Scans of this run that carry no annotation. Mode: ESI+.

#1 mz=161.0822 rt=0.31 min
Peak m/z  abundance
161.083  10000
145.051  141
144.056  197
136.051  293
135.075  135
134.071  1627
126.066  109
122.067  236
121.064  2281
120.056  8589
119.060  2045
111.062  133
111.056  906
110.060  142
108.056  547
107.060  300
105.045  253
105.034  147
96.044  2328
95.060  1597
94.048  138
94.040  202
93.045  5571
92.050  1181
81.045  224
80.050  208
79.029  1306
78.968  114
78.034  189

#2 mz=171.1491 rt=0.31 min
Peak m/z  abundance
171.149  10000
90.074  201
89.071  7505
83.086  1539

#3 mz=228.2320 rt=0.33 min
Peak m/z  abundance
228.232  10000
188.925  187
147.687  198

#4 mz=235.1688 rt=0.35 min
Peak m/z  abundance
235.169  10000
179.107  2408
175.073  288
93.989  325

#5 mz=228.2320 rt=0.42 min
Peak m/z  abundance
228.232  10000
116.107  253
100.042  168
77.029  149

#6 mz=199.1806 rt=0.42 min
Peak m/z  abundance
199.180  10000
121.546  706
100.076  9009
84.471  587
83.086  767
75.281  460

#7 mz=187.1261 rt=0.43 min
Peak m/z  abundance
187.126  5054
173.950  413
88.022  10000
83.086  1759

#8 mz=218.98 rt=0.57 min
Peak m/z  abundance
218.984  10000
214.980  352
213.985  100
201.974  463
200.973  1090
196.969  655
195.973  360
194.974  124
191.990  629
190.989  1934
182.962  103
173.980  54
172.978  146
162.994  254
153.009  137
136.000  56
134.999  271
102.970  61
84.960  513

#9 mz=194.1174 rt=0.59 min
Peak m/z  abundance
194.118  10000
171.959  2024
170.961  362
153.949  2303
152.951  405
148.027  171
136.048  490
135.044  5718
130.017  729
127.969  159
109.959  9263
108.961  1465
107.960  369
107.049  347

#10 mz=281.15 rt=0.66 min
Peak m/z  abundance
281.150  10000
264.160  267
264.123  1058
264.087  593
263.139  2147
263.104  617
249.123  165
246.132  244
246.112  418
246.075  188
245.128  1534
237.122  210
236.128  1005
236.091  276
235.110  183
224.092  406
222.148  221
222.111  210
220.133  215
220.097  182
219.115  202
218.117  319
218.081  252
208.097  159
204.102  161
194.118  378
192.101  184
191.104  162
190.086  168
178.086  500
176.107  185
165.102  238
151.075  280
150.091  179
149.096  294
147.091  739

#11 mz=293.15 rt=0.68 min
Peak m/z  abundance
293.150  10000
277.119  233
276.196  221
276.159  352
276.123  3018
276.087  571
275.139  2639
275.103  645
261.124  358
258.112  715
257.128  220
249.157  199
249.124  336
248.127  446
248.091  298
247.144  593
247.110  248
234.149  194
233.129  235
232.097  227
231.115  221
230.153  193
230.118  778
230.081  290
229.134  232
220.096  187
216.102  226
204.101  273
202.124  188
202.086  238
190.086  182
188.106  242
162.091  195
124.075  190
111.044  223
85.029  233

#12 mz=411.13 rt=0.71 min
Peak m/z  abundance
411.129  8188
395.147  3752
395.100  3530
394.155  2964
394.110  10000
393.127  7832
377.130  5151
377.081  4148
376.148  3027
376.101  4968
375.111  4587
366.119  3359
365.131  2391
359.113  3550
349.133  2949
349.093  3267
348.110  5142
347.117  3521
331.117  4143
331.084  3416
330.098  3625
329.103  3450
320.114  2448
313.107  3406
302.099  2839
301.108  2678
283.096  2700
255.102  3169
245.081  2590
229.085  2922
213.091  2507
201.091  2888
197.096  2502
187.075  2382
173.096  2455
111.044  2515

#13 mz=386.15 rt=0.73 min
Peak m/z  abundance
370.115  3643
369.121  5908
352.108  4189
351.109  10000
351.071  3999
342.122  2039
341.131  1771
334.095  2656
333.133  1772
333.097  6821
324.108  2695
323.115  5083
323.076  2393
322.093  2249
315.087  2534
306.098  2374
305.139  1979
305.102  6768
305.066  2050
291.088  2151
287.092  4041
277.107  3518
259.096  4272
245.081  2338
243.101  2944
241.086  1838
231.101  2305
217.086  2566
215.106  2678
215.071  1807
205.086  1803
201.091  2581
189.091  2108
187.076  1895
175.076  2539
163.075  1951

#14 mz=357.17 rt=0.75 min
Peak m/z  abundance
357.166  10000
341.125  841
341.087  780
340.102  1180
323.112  1042
323.080  952
322.093  839
312.109  558
305.101  723
305.067  257
295.124  267
295.082  269
294.130  296
294.097  1052
277.107  702
277.073  279
276.088  258
275.091  417
261.076  265
259.096  723
254.162  1552
249.076  288
233.080  259
231.102  555
231.065  250
230.984  467
225.136  265
219.101  510
217.086  427
213.091  272
205.086  445
203.070  499
191.070  259
189.090  511
163.075  246
85.029  420

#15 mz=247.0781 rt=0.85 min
Peak m/z  abundance
247.079  10000
224.928  348
215.053  330
206.962  248
148.990  241
124.087  377
104.045  189
93.879  183

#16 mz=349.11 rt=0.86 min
Peak m/z  abundance
349.110  10000
203.054  543
180.958  450
106.968  461
95.050  391

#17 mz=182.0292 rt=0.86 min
Peak m/z  abundance
167.972  148
165.005  137
160.014  1210
159.969  2217
159.013  9160
156.998  694
154.050  136
149.961  227
145.998  186
144.998  1252
143.002  233
141.959  1858
133.049  451
131.974  4087
131.953  181
130.982  1772
128.986  170
123.945  256
123.044  148
116.966  1389
115.039  149
113.964  10000
105.935  236
105.033  128
97.969  249
90.948  696
88.953  291
85.029  180
80.945  233

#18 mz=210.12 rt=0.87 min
Peak m/z  abundance
193.108  1602
192.105  10000
192.066  225
182.081  217
165.066  157
165.054  170
146.063  253
110.060  101
97.028  342
96.995  1442
90.091  158
86.097  2000
85.029  225

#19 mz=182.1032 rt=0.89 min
Peak m/z  abundance
165.090  118
165.066  486
165.054  240
164.107  318
164.070  390
160.014  860
159.969  1948
159.013  7417
156.998  586
155.975  219
154.050  800
144.998  1070
143.002  227
141.959  1921
140.070  227
138.091  233
138.054  218
137.070  179
137.060  449
136.076  601
133.049  1511
131.974  4338
130.982  1559
124.075  426
123.080  224
123.044  499
116.966  1238
115.039  471
113.964  10000
110.060  119
109.065  135
95.049  225
90.948  615
87.044  232
85.028  319
81.070  121

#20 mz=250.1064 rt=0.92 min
Peak m/z  abundance
250.107  10000
234.113  165
233.128  345
233.095  577
233.056  155
232.134  193
232.098  736
218.102  135
208.943  126
207.113  190
206.118  542
206.082  141
205.098  363
204.102  504
190.086  159
188.071  124
187.075  115
177.091  116
176.107  659
174.077  182
168.066  161
159.080  132
146.060  340
145.066  117
141.055  156
140.071  199
138.055  804
135.081  121
133.102  124
126.055  332
99.044  123
98.060  202
97.028  172
96.044  115
93.070  173
85.029  123

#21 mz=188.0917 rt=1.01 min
Peak m/z  abundance
188.092  3059
171.064  985
170.117  384
170.081  3701
156.066  941
152.071  522
146.081  3335
142.086  2776
129.074  540
129.054  1736
128.071  10000
127.058  355
126.972  410
126.055  5786
125.060  1539
124.076  630
123.946  367
114.970  353
114.055  1476
111.044  5332
110.060  1687
102.970  403
100.076  610
100.039  364
98.060  1030
97.028  1481
96.044  1144
95.049  408
87.044  529
86.060  2280
85.029  2949
84.960  1696
84.045  9805
83.049  2329
82.065  510
79.055  393

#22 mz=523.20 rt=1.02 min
Peak m/z  abundance
523.200  10000
506.152  146
489.115  123
400.438  128
378.739  111
378.145  703
377.142  3560
231.085  240
138.055  178
126.055  138
111.044  164
97.029  158
95.049  107
84.045  98
83.049  117

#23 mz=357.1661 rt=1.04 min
Peak m/z  abundance
357.166  10000
342.142  77
340.104  166
339.117  95
323.113  83
323.078  61
322.092  93
298.152  152
294.097  95
293.149  79
286.128  74
268.116  125
267.133  85
255.165  431
254.162  1952
253.154  66
242.102  108
239.139  379
226.134  67
225.137  319
223.144  196
222.113  64
211.121  73
211.107  75
210.112  67
198.113  90
194.081  60
192.102  66
156.102  366
152.107  63
139.099  130
130.086  215
113.083  75
96.081  72
87.044  74
83.073  81

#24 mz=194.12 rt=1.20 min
Peak m/z  abundance
194.118  10000
178.086  73
177.101  453
176.107  475
176.071  199
170.973  226
153.102  251
151.096  156
150.091  147
150.055  194
149.096  84
149.059  160
148.075  162
142.978  188
141.971  155
136.076  232
136.047  485
135.080  89
135.044  4192
133.086  964
124.075  63
123.081  65
122.060  62
121.065  166
111.044  67
107.086  67
107.070  193
107.049  403
105.070  157
96.995  140
95.049  75
93.070  146
91.054  89
89.060  3809
81.034  65
79.054  62

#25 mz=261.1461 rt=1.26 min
Peak m/z  abundance
244.135  1192
244.025  653
243.134  2374
237.908  1390
227.091  652
220.137  1652
220.118  936
219.134  10000
216.103  570
203.082  500
202.126  505
202.108  1119
201.124  3359
199.061  586
184.097  637
181.097  1818
172.041  1356
170.081  532
168.066  1223
167.082  632
163.112  428
163.087  566
153.055  606
152.070  1401
140.070  1466
139.086  3916
135.080  469
126.055  2832
125.071  3259
124.076  422
113.060  561
110.060  664
105.070  471
99.044  542
95.049  447
83.049  496

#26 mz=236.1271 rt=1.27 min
Peak m/z  abundance
236.128  10000
231.933  507
220.096  305
219.934  164
219.113  1127
219.079  600
218.117  635
218.081  154
213.923  3684
212.964  153
203.938  487
201.923  862
201.066  376
192.102  341
192.067  125
190.122  154
183.912  719
177.090  133
177.054  143
176.107  150
175.123  153
169.932  356
163.075  174
149.060  122
148.076  150
136.075  136
131.085  117
122.060  118
121.101  116
111.044  163
110.060  117
99.044  122
93.070  115
91.054  127
83.049  150
79.055  114

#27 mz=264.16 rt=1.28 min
Peak m/z  abundance
264.159  10000
248.128  87
248.091  209
247.144  361
247.108  2168
247.070  96
246.113  347
230.081  80
221.128  198
220.096  90
219.113  297
218.118  129
204.102  201
190.086  189
190.071  129
188.092  129
170.081  277
161.096  113
159.080  120
152.071  83
147.080  93
145.067  96
144.065  1564
139.075  98
133.101  80
131.086  99
128.070  113
126.055  265
124.076  85
111.044  127
110.060  118
99.044  104
98.060  126
97.028  86
94.065  81
84.045  94

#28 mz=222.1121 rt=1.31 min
Peak m/z  abundance
222.112  10000
206.079  182
205.135  203
205.097  754
205.062  377
204.139  166
204.102  1263
204.065  184
199.996  823
190.107  459
179.081  209
178.123  2166
178.087  656
177.103  185
177.054  471
176.981  815
176.106  354
176.070  191
163.075  183
163.039  2001
160.075  132
159.081  187
149.060  175
149.024  692
140.071  131
135.044  837
124.076  175
120.053  151
119.049  2056
110.060  152
99.044  173
91.054  876
88.075  124
87.044  220
85.028  181
75.044  138

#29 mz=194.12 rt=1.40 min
Peak m/z  abundance
194.118  10000
178.086  58
177.101  261
177.066  62
176.107  367
176.071  179
170.973  267
166.087  92
166.050  70
151.096  161
150.091  176
150.055  163
149.097  130
149.070  70
149.060  205
148.076  79
147.957  73
142.978  71
141.970  84
136.075  73
136.048  544
135.081  148
135.044  4849
133.086  676
121.065  131
120.081  64
107.085  77
107.070  151
107.049  334
96.995  93
95.049  74
93.070  77
91.054  92
89.060  3245
81.070  61
79.054  88

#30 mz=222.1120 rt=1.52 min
Peak m/z  abundance
222.112  10000
206.080  429
205.134  468
205.098  1017
204.138  448
204.102  1121
204.065  166
199.996  1030
179.082  419
178.123  2295
178.086  190
177.103  238
177.090  215
177.054  385
176.981  1116
176.107  510
176.071  232
163.087  170
163.075  237
163.039  1566
158.081  166
150.091  207
149.060  347
149.023  692
136.076  163
135.080  223
135.044  791
124.076  260
121.065  236
119.049  2455
118.042  153
110.059  167
107.086  148
105.070  148
95.049  199
91.054  1030

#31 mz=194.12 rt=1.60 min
Peak m/z  abundance
194.117  10000
178.123  64
177.114  55
176.107  334
176.071  166
170.974  60
166.086  65
151.096  208
150.091  220
149.096  58
149.071  60
149.059  183
148.075  66
141.970  55
136.075  218
136.047  553
135.080  119
135.044  5376
133.086  1163
121.064  98
110.060  55
107.085  66
107.070  205
107.049  397
105.070  63
96.995  57
95.049  130
93.070  121
89.060  4543
79.054  58

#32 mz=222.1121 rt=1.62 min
Peak m/z  abundance
222.112  10000
206.119  164
206.080  195
205.134  604
205.097  1047
204.138  213
204.102  1259
199.996  1119
195.113  173
194.117  187
179.127  173
179.081  228
178.123  2373
178.086  516
177.102  439
177.089  172
177.054  435
176.981  872
176.107  616
176.070  174
163.075  260
163.039  1510
159.080  228
149.059  223
149.024  884
135.044  740
131.086  184
124.076  407
121.101  211
121.065  251
119.049  2773
107.086  190
105.070  255
93.070  201
91.054  914
85.029  161

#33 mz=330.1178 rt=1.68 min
Peak m/z  abundance
314.091  2230
313.093  10000
312.107  3413
312.073  2673
296.114  2264
296.079  3088
295.117  4902
295.081  7828
294.097  3126
294.062  2224
277.107  2703
277.071  2979
267.131  2722
267.086  6528
249.075  5731
231.101  3039
231.067  3183
221.081  5479
220.098  2117
205.087  3107
203.108  2566
203.070  2577
193.086  2564
179.070  2194
177.056  2627
161.097  2822
149.095  2202
147.080  2700
139.075  2465
137.060  2165
133.101  2128
126.055  2439
123.080  2167
109.065  2787
95.049  3147
79.055  2079

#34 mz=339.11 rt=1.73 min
Peak m/z  abundance
339.115  10000
323.123  4478
322.132  3494
322.093  6797
321.143  2781
321.106  7877
304.082  3283
303.093  2095
295.129  3527
294.098  3062
293.112  3103
278.101  963
277.119  1960
276.122  1000
276.087  3496
275.099  2969
248.091  1812
234.113  823
232.097  3059
230.081  933
216.102  1004
215.071  919
205.086  1031
204.102  1062
203.071  927
201.091  1041
190.086  923
189.090  820
171.080  909
168.065  837
161.096  846
159.081  938
157.101  1015
124.075  953
110.060  887
83.049  889

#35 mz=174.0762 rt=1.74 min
Peak m/z  abundance
174.076  1020
157.068  133
156.102  362
156.066  2898
148.977  111
144.966  433
143.053  132
142.086  152
142.050  2025
133.950  295
133.069  404
132.066  6406
130.966  131
129.075  840
128.071  10000
126.956  790
119.086  105
115.058  155
115.039  129
114.128  331
114.055  1937
111.044  121
110.060  107
101.060  106
100.039  1188
98.060  386
97.065  109
96.044  1991
88.076  1022
87.044  111
86.060  1495
85.065  168
85.029  155
83.049  127
83.013  111
82.029  127

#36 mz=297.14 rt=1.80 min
Peak m/z  abundance
297.143  10000
281.112  1047
280.190  429
280.156  367
280.117  2137
280.080  1887
279.133  1934
279.096  1465
262.108  454
262.070  657
261.122  882
253.118  1072
252.124  818
252.085  1407
251.101  412
238.108  899
237.088  356
236.092  840
235.111  1466
234.114  1170
234.077  1065
232.928  372
208.097  850
191.070  730
190.086  357
188.070  415
178.086  396
177.091  414
164.107  457
162.091  878
159.080  354
152.071  395
149.060  394
124.076  432
119.085  453
110.060  433

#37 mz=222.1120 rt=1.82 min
Peak m/z  abundance
222.112  10000
206.081  156
205.134  531
205.098  1049
204.101  1229
199.997  811
194.117  183
179.126  176
178.122  2197
178.086  370
177.103  420
177.090  362
177.054  391
176.981  858
176.107  539
164.070  165
163.111  183
163.087  158
163.075  229
163.039  2023
159.081  162
150.091  142
149.024  745
135.081  194
135.044  646
121.064  157
120.052  224
119.049  2705
107.085  175
107.049  189
105.070  212
93.069  179
91.054  896
85.028  172
81.033  197
79.054  159

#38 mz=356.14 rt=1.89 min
Peak m/z  abundance
340.104  3228
339.116  10000
339.076  1791
338.120  1292
338.085  3948
322.094  3013
321.099  5776
320.115  2703
320.078  2698
311.121  3308
310.091  2556
303.087  4294
294.097  2715
293.104  4709
293.071  1289
292.084  3203
276.087  3142
275.092  6206
250.107  1318
248.092  1295
247.097  2324
247.060  1373
233.081  3250
229.087  1257
220.098  2166
215.070  1376
203.107  1351
203.070  2805
187.076  2532
175.075  3862
173.096  1315
163.075  2161
161.097  1886
159.081  2155
147.080  1404
124.076  2372

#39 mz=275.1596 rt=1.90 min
Peak m/z  abundance
275.161  1406
258.112  194
257.151  494
257.127  203
241.070  495
234.951  244
234.154  227
233.150  1648
230.119  195
225.124  273
223.096  255
215.139  1103
213.075  280
201.123  837
195.066  214
183.113  682
182.101  587
181.097  4451
164.090  250
163.087  3120
157.097  206
155.090  217
154.086  2578
151.075  227
149.059  208
140.091  890
140.070  709
139.087  10000
126.055  232
125.060  239
122.060  228
113.060  606
112.076  276
101.060  229
95.049  555
83.049  249

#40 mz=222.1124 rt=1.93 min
Peak m/z  abundance
222.113  10000
205.134  803
205.098  1110
205.061  508
204.139  425
204.102  1599
204.065  177
199.997  603
194.119  175
178.122  2119
178.086  441
177.103  427
177.090  435
177.055  809
176.981  684
176.107  490
164.042  164
163.075  224
163.039  2007
159.081  164
149.096  359
149.060  406
149.023  535
135.081  338
135.044  781
121.065  189
120.081  577
119.049  2183
107.085  185
105.070  403
103.075  192
95.049  222
91.054  869
83.049  185
81.070  206
81.034  365

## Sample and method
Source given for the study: environmental samples
Acquired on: Q Exactive
Preparation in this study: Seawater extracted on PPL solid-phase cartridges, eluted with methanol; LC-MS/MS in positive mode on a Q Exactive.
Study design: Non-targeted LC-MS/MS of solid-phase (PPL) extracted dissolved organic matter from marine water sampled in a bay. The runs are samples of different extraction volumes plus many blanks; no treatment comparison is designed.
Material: seawater dissolved organic matter
Method: positive mode
Extract: PPL solid-phase extraction
Dataset: Marine DOM Hawaii K-Bay Survey
